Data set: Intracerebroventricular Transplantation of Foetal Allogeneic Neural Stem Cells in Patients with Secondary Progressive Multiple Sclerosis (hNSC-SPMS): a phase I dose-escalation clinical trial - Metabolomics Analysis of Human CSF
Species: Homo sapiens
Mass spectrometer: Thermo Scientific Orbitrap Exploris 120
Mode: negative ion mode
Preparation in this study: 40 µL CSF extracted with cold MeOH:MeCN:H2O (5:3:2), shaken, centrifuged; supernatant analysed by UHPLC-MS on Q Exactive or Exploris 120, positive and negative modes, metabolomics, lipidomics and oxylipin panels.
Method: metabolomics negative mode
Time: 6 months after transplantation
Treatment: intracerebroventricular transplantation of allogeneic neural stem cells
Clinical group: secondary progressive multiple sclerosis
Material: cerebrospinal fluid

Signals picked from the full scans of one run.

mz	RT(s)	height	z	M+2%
306.083	80	6.3e4	-	-
83.025	80	4.9e5	-	-
98.025	80	2.2e5	-	-
75.009	80	2.1e5	-	-
172.994	80	2.0e5	1	-
165.837	80	1.1e5	-	-
163.840	80	9.9e4	-	-
287.011	80	9.7e4	-	-
184.010	80	7.4e4	-	-
160.016	80	6.8e4	-	-
236.992	80	3.2e5	-	-
188.011	80	2.4e5	-	-
103.040	80	2.1e5	-	-
329.022	80	7.1e4	-	-
72.009	81	6.7e4	-	-
335.975	81	1.0e5	-	-
303.024	81	6.9e4	-	-
91.022	81	1.3e5	-	-
93.021	82	1.2e5	-	-
189.007	82	2.6e5	-	-
334.977	82	7.8e4	-	-
144.999	83	6.5e4	-	-
312.823	84	7.1e4	-	-
74.025	84	2.2e5	-	-
96.960	84	1.6e5	-	-
86.025	84	1.1e5	-	-
96.960	86	1.7e5	-	-
103.040	87	2.0e5	-	-
115.051	87	1.1e5	-	-
91.022	87	1.3e5	-	-
93.021	88	1.2e5	-	-
103.040	88	2.1e5	-	-
126.965	89	5.3e5	-	-
93.021	93	1.1e5	-	-
271.940	93	6.8e4	-	-
189.007	94	2.2e5	-	-
117.929	94	1.4e5	-	-
93.021	94	1.2e5	-	-
174.992	96	2.4e5	-	-
172.991	96	1.0e5	1	-
170.833	96	1.4e5	-	-
116.973	97	1.4e5	-	-
85.004	97	7.1e4	-	-
222.977	97	8.5e4	-	-
235.979	97	7.6e4	-	-
115.076	99	1.0e5	-	-
168.836	99	9.1e4	-	-
124.040	99	6.3e4	-	-
116.973	100	1.3e5	-	-
103.040	101	2.0e5	-	-
74.025	102	2.2e5	-	-
75.009	102	2.1e5	-	-
97.041	102	8.8e4	-	-
98.025	102	2.2e5	-	-
93.021	103	1.2e5	-	-
188.972	103	8.7e4	-	-
99.020	104	6.8e4	-	-
95.025	104	6.8e4	-	-
283.029	104	5.3e5	1	-
189.007	104	2.4e5	-	-
74.025	104	2.2e5	-	-
299.006	104	2.1e5	-	-
269.013	104	2.4e5	-	-
172.994	104	2.2e5	-	-
220.960	104	1.5e5	-	-
174.955	104	1.2e5	-	-
188.013	104	1.0e5	-	-
303.961	104	8.0e4	-	-
365.032	104	7.2e4	-	-
134.047	105	2.6e5	-	-
199.007	105	8.4e4	-	-
284.991	105	9.8e4	-	-
285.026	105	8.8e4	-	-
344.999	105	8.6e4	-	-
254.997	105	7.1e4	-	-
172.994	105	2.1e5	-	-
202.987	105	7.9e5	1	2
317.977	105	1.4e5	-	-
247.119	105	1.3e5	-	-
241.083	105	1.1e5	-	-
316.979	105	9.7e4	-	-
277.060	105	8.9e4	-	-
220.996	105	7.8e4	-	-
163.025	105	6.7e4	-	-
164.072	105	6.7e4	-	-
236.971	106	7.0e5	-	-
359.015	106	1.6e5	1	-
211.084	106	1.4e5	-	-
188.972	106	1.2e5	-	-
252.122	106	1.1e5	-	-
177.968	106	2.9e5	1	-
158.939	106	1.0e5	-	-
201.113	106	9.5e4	-	-
165.019	106	7.6e4	-	-
285.086	106	2.0e5	-	-
212.002	106	1.8e5	-	-
151.043	106	1.7e5	-	-
91.022	106	1.3e5	-	-
271.070	106	1.2e5	-	-
345.094	106	1.2e5	-	-
